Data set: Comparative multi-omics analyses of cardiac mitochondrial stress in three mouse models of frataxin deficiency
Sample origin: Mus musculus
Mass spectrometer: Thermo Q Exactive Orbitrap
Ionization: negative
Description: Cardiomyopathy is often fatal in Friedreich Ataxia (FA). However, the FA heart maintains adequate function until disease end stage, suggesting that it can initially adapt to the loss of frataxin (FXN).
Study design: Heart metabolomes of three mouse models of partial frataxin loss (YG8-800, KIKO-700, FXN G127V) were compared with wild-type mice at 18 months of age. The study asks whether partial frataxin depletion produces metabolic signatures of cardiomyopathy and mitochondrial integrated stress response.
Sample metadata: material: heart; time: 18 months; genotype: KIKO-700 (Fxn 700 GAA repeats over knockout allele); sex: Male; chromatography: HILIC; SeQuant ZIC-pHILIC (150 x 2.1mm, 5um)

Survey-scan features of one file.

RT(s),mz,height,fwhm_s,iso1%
427,738.269,3.3e4,7,-
427,102.028,1.9e4,129,-
427,159.102,1.8e4,159,-
427,114.003,1.8e4,103,-
427,144.045,1.6e4,28,-
427,163.999,1.4e4,24,-
427,138.028,1.4e4,42,-
427,193.062,1.3e4,9,-
428,217.014,1.6e4,38,-
428,115.023,1.4e4,65,-
430,176.093,1.3e5,14,-
430,760.251,2.1e4,6,-
430,269.212,1.3e4,7,-
430,127.076,1.3e4,34,-
430,112.012,1.3e4,11,-
431,150.042,3.0e4,6,-
431,267.187,2.5e4,5,-
431,384.152,2.5e4,11,-
431,119.039,2.1e4,39,-
432,409.085,6.1e4,20,-
432,146.082,3.6e4,15,-
432,208.061,1.8e4,109,-
432,219.101,1.6e4,11,-
432,187.010,1.6e4,107,-
432,194.955,1.5e4,12,-
433,803.234,7.4e4,10,36
433,123.902,5.5e4,97,-
433,300.106,4.0e4,17,-
433,508.166,3.8e4,14,-
433,188.056,2.6e4,30,-
433,176.057,1.8e4,33,-
433,327.114,1.5e4,10,-
433,173.118,1.2e4,10,-
435,425.063,1.3e5,20,17
435,410.130,7.5e4,12,22
435,825.216,6.3e4,12,37
435,633.122,6.0e4,16,-
435,571.130,4.5e4,12,-
435,847.197,4.2e4,14,46
435,365.050,2.9e4,16,-
435,617.144,2.6e4,15,-
435,318.029,2.0e4,14,-
435,155.010,1.9e4,121,-
435,108.020,1.8e4,6,-
435,409.146,1.7e4,9,-
435,754.264,1.7e4,9,-
435,573.109,1.7e4,6,-
435,192.991,1.6e4,47,-
435,152.072,1.4e4,16,-
435,189.004,1.4e4,10,-
435,776.245,1.4e4,6,-
435,186.041,1.2e4,29,-
436,138.031,5.1e4,59,-
436,350.080,4.7e4,21,-
436,410.087,2.1e4,15,-
436,478.161,2.0e4,10,-
436,841.181,1.7e4,9,-
436,196.025,1.7e4,65,-
436,108.997,1.6e4,9,-
437,392.120,7.5e4,14,20
437,302.065,2.8e4,11,-
437,598.150,2.2e4,12,-
437,125.047,1.5e4,22,-
438,351.035,4.9e4,9,-
438,715.125,2.3e4,16,-
438,139.023,1.8e4,46,-
438,593.113,1.8e4,12,-
438,634.125,1.7e4,12,-
438,197.057,1.2e4,13,-
440,352.051,8.7e4,20,-
440,130.023,5.4e4,164,-
440,639.139,3.9e4,17,-
440,514.215,3.5e4,10,-
440,234.033,2.6e4,85,-
440,327.029,2.1e4,19,-
440,615.094,1.7e4,16,-
440,133.041,1.7e4,140,-
440,246.134,1.7e4,13,-
440,195.041,1.7e4,149,-
440,117.075,1.6e4,123,-
440,120.996,1.4e4,11,-
440,202.145,1.3e4,6,-
441,325.032,6.3e4,21,-
441,136.035,1.9e4,49,-
441,241.035,1.6e4,34,-
441,152.012,1.5e4,20,-
441,130.094,1.2e4,9,-
442,306.156,9.1e4,15,-
442,431.079,7.2e4,22,18
442,507.065,4.3e4,21,-
442,154.026,4.0e4,80,-
442,491.088,2.2e4,25,-
442,272.099,2.1e4,15,-
442,119.025,1.7e4,31,-
442,407.035,1.5e4,6,-
443,82.954,1.1e5,19,-
443,288.077,2.6e4,14,-
443,128.040,2.4e4,139,-
443,141.022,2.1e4,14,-
443,191.046,1.8e4,108,-
443,276.978,1.8e4,17,-
443,131.084,1.8e4,13,-
443,153.056,1.5e4,48,-
443,108.974,1.4e4,32,-
443,197.045,1.4e4,27,-
443,125.044,1.3e4,13,-
445,274.981,6.3e4,17,-
445,167.932,5.4e4,17,-
445,212.090,5.0e4,15,-
445,204.030,1.8e4,75,-
445,589.068,1.6e4,9,-
445,113.989,1.2e4,18,-
446,147.066,2.7e4,14,-
446,177.047,1.7e4,41,-
446,143.054,1.6e4,35,-
446,169.929,1.6e4,15,-
446,171.030,1.4e4,21,-
446,145.041,1.4e4,19,-
446,206.046,1.3e4,13,-
447,125.900,2.1e4,52,-
447,157.025,1.6e4,32,-
447,188.046,1.3e4,10,-
447,428.142,1.3e4,8,-
448,84.951,4.2e4,20,-
448,488.163,3.1e4,14,-
448,256.971,2.2e4,17,-
448,236.992,1.8e4,31,-
448,140.072,1.2e4,9,-
448,146.036,1.2e4,12,-
450,114.002,1.9e4,40,-
450,177.048,1.7e4,26,-
450,119.039,1.7e4,36,-
450,144.038,1.2e4,14,-
451,283.028,1.4e5,31,16
451,256.996,2.9e4,33,-
451,167.021,2.7e4,19,-
451,523.020,2.0e4,33,-
451,100.012,1.6e4,43,-
451,135.895,1.3e4,12,-
451,158.127,1.2e4,8,-
452,359.015,6.3e4,31,25
452,338.998,2.0e4,32,-
452,179.014,1.6e4,30,-
454,116.972,1.2e5,61,-
454,441.018,4.1e4,31,-
454,118.969,3.5e4,36,-
454,538.997,1.8e4,16,-
454,216.088,1.8e4,38,-
454,250.995,1.3e4,8,-
454,150.948,1.2e4,12,-
454,286.003,1.2e4,16,-
455,365.031,5.1e4,32,22
455,374.992,4.5e4,32,-
455,305.023,3.5e4,36,-
455,463.012,3.3e4,35,-
455,109.000,3.2e4,36,-
455,246.981,2.4e4,35,-
455,141.011,2.3e4,30,-
455,356.964,2.1e4,41,-
455,258.984,1.8e4,30,-
455,181.072,1.6e4,16,-
455,383.984,1.2e4,14,-
456,202.026,1.1e5,94,-
456,381.009,7.8e4,46,-
456,132.982,3.9e4,33,-
456,181.009,3.2e4,40,-
456,447.034,2.3e4,33,-
456,168.014,2.2e4,12,-
456,177.034,1.3e4,21,-
456,145.062,1.3e4,18,-
458,234.098,1.9e4,150,-
458,141.012,1.7e4,9,-
458,263.015,1.5e4,33,-
458,116.043,1.3e4,17,-
459,194.955,3.0e4,36,-
459,190.018,2.2e4,10,-
459,187.010,2.0e4,31,-
459,146.013,1.5e4,47,-
459,187.072,1.5e4,23,-
459,109.034,1.4e4,41,-
459,387.026,1.3e4,9,-
459,198.077,1.3e4,13,-
459,163.999,1.3e4,27,-
459,189.004,1.2e4,14,-
459,138.028,1.2e4,23,-
460,218.006,1.3e5,93,-
460,456.995,3.1e4,35,-
460,300.009,2.0e4,32,-
460,203.030,1.9e4,89,-
460,178.978,1.9e4,37,-
460,149.036,1.8e4,53,-
460,288.120,1.6e4,5,-
460,175.025,1.5e4,50,-
460,137.940,1.5e4,38,-
461,223.020,9.3e4,40,-
461,261.029,7.0e4,13,-
461,292.031,3.5e4,32,-
461,97.029,1.6e4,142,-
461,175.051,1.3e4,78,-
463,302.099,9.8e4,15,-
463,176.981,4.4e4,35,-
463,274.962,3.8e4,37,-
463,103.068,3.4e4,10,-
463,209.989,2.6e4,35,-
463,215.073,2.3e4,9,-
463,157.062,1.8e4,102,-
463,227.015,1.8e4,35,-
463,197.057,1.6e4,23,-
463,345.094,1.5e4,6,-
463,277.056,1.5e4,8,-
463,201.113,1.3e4,23,-
464,285.086,7.2e4,13,-
464,278.055,4.2e4,13,-
464,245.052,3.8e4,13,-
464,361.072,2.7e4,13,-
464,209.067,2.6e4,14,-
464,174.012,2.3e4,42,-
464,372.058,2.1e4,12,-
464,283.078,1.9e4,9,-
464,443.075,1.7e4,9,-
464,76.012,1.6e4,63,-
464,367.088,1.5e4,14,-
464,127.034,1.4e4,36,-
464,255.012,1.4e4,21,-
465,190.036,1.3e5,69,-
465,228.009,7.2e4,38,-
465,290.055,3.9e4,12,-
465,343.031,2.9e4,12,-
465,200.020,2.5e4,56,-
465,470.038,1.8e4,10,-
465,280.052,1.6e4,9,-
465,445.602,1.6e4,14,-
465,256.059,1.5e4,10,-
465,429.050,1.3e4,23,-
465,160.999,1.2e4,8,-
465,261.041,1.2e4,8,-
467,230.047,7.1e4,14,-
467,220.996,4.6e4,93,-
467,388.036,3.0e4,13,-
467,125.900,2.2e4,19,-
467,312.112,2.2e4,9,-
467,267.108,1.8e4,10,-
467,144.045,1.5e4,45,-
467,262.995,1.4e4,10,-
468,210.983,1.0e5,38,-
468,255.019,6.5e4,40,-
468,306.033,5.0e4,14,-
468,226.057,3.8e4,15,-
468,233.022,2.6e4,14,-
468,282.119,2.5e4,17,-
468,237.008,2.2e4,33,-
468,128.018,1.4e4,26,-
468,137.967,1.4e4,12,-
468,166.994,1.3e4,12,-
468,135.056,1.3e4,22,-
468,324.081,1.3e4,9,-
469,121.031,2.5e4,150,-
469,256.020,2.2e4,23,-
469,188.035,1.8e4,38,-
469,94.981,1.5e4,40,-
469,170.082,1.3e4,12,-
469,97.041,1.2e4,9,-
470,134.895,9.7e4,71,-
470,150.039,6.5e4,13,-
470,221.025,3.0e4,61,-
470,219.007,2.4e4,88,-
470,109.001,2.3e4,6,-
470,118.041,1.9e4,144,-
470,218.999,1.9e4,35,-
470,165.077,1.9e4,14,-
470,103.004,1.4e4,10,-
472,109.001,2.8e4,27,-
472,163.025,2.5e4,120,-
472,204.000,1.9e4,38,-
472,116.043,1.4e4,6,-
472,201.113,1.2e4,11,-
473,160.061,1.4e5,14,-
473,201.057,6.9e4,5,-
474,140.072,1.6e4,9,-
474,144.981,1.5e4,9,-
474,119.025,1.4e4,10,-
474,145.041,1.4e4,18,-
475,405.002,2.2e4,6,-
475,222.969,2.2e4,8,-
475,205.003,1.9e4,6,-
475,411.020,1.9e4,31,-
475,163.999,1.8e4,10,-
477,150.042,3.7e4,55,-
477,138.003,2.0e4,46,-
478,187.001,3.0e4,22,-
478,114.030,2.0e4,149,-
478,395.042,2.0e4,14,-
479,441.030,1.4e4,7,-
481,148.980,3.7e4,20,-
481,278.027,3.1e4,14,-
482,89.140,1.0e5,12,-
482,180.059,5.6e4,16,-
482,203.014,3.9e4,10,-
482,76.012,1.5e4,9,-
483,293.034,8.9e4,7,-
483,293.055,1.6e4,5,-
484,89.006,1.3e5,16,-
484,217.012,6.3e4,15,-
484,172.031,5.3e4,22,-
484,300.112,4.3e4,9,-
484,313.051,3.6e4,12,-
484,83.025,2.1e4,14,-
484,283.041,2.1e4,20,-
485,146.082,7.7e4,10,-
485,143.046,6.4e4,5,-
485,280.067,5.5e4,16,-
485,373.060,2.1e4,19,-
485,252.980,1.4e4,7,-
487,146.983,9.5e4,22,-
487,174.002,8.8e4,14,-
487,389.037,7.8e4,14,-
487,269.055,6.7e4,14,-
488,189.046,9.5e4,10,-
488,329.016,9.3e4,18,-
488,216.013,6.9e4,9,-
488,128.072,6.5e4,12,-
488,419.048,2.0e4,12,-
488,187.109,1.5e4,12,-
489,202.041,1.0e5,16,-
489,263.041,1.0e5,21,-
489,281.051,8.2e4,19,-
489,237.061,2.1e4,11,-
490,126.998,1.0e5,22,-
490,233.078,6.3e4,16,-
490,296.073,6.1e4,19,-
490,262.048,2.7e4,12,-
490,249.988,1.6e4,7,-
492,171.015,8.4e4,26,-
492,114.024,6.3e4,11,-
492,222.969,2.3e4,15,-
493,187.049,1.1e5,5,-
493,201.053,1.0e5,14,-
493,90.025,7.3e4,11,-
493,255.108,6.8e4,7,-
493,149.988,4.2e4,7,-
494,112.015,6.8e4,132,-
494,258.075,6.2e4,11,-
494,343.049,5.2e4,24,-
494,203.051,3.8e4,10,-
495,359.027,8.8e4,24,-
495,313.039,5.9e4,12,-
495,118.969,4.6e4,12,-
495,121.944,3.9e4,25,-
497,186.992,6.0e4,6,-
497,225.098,5.5e4,14,-
497,178.014,4.8e4,124,-
497,138.031,4.3e4,27,-
497,232.037,2.9e4,25,-
497,209.989,2.8e4,9,-
497,201.049,1.3e4,10,-
498,88.910,8.8e4,15,-
498,89.140,7.9e4,7,-
498,263.094,3.0e4,6,-
498,389.025,2.6e4,25,-
499,299.092,9.1e4,10,-
499,223.020,7.9e4,20,-
499,228.000,7.8e4,11,-
499,228.009,6.0e4,10,-
499,274.962,3.7e4,15,-
499,98.967,2.6e4,10,-
499,229.997,2.6e4,9,-
499,206.046,2.5e4,6,-
499,211.036,1.5e4,7,-
499,258.984,1.3e4,6,-
499,405.003,1.3e4,7,-
500,91.031,6.5e4,14,-
500,274.061,4.3e4,10,-
500,374.992,4.1e4,32,-
500,185.082,3.7e4,6,-
500,136.892,3.2e4,12,-
500,118.005,3.0e4,22,-
500,182.009,2.7e4,9,-
500,292.031,2.5e4,14,-
500,83.014,2.1e4,10,-
500,178.978,1.3e4,7,-
500,300.009,1.3e4,7,-
501,198.075,5.1e4,11,-
501,283.088,4.5e4,16,-
501,149.988,3.8e4,7,-
501,258.083,3.6e4,14,-
501,445.602,2.2e4,9,-
503,119.947,8.8e4,54,-
503,89.140,7.1e4,10,-
503,364.087,3.5e4,9,-
503,163.025,3.2e4,10,-
503,163.004,3.2e4,10,-
503,161.010,2.8e4,7,-
503,169.062,2.7e4,19,-
503,172.025,2.7e4,5,-
503,121.004,2.4e4,97,-
503,318.061,2.1e4,12,-
503,175.051,2.0e4,7,-
503,133.031,1.9e4,14,-
503,138.002,1.3e4,9,-
504,168.078,6.2e4,15,-
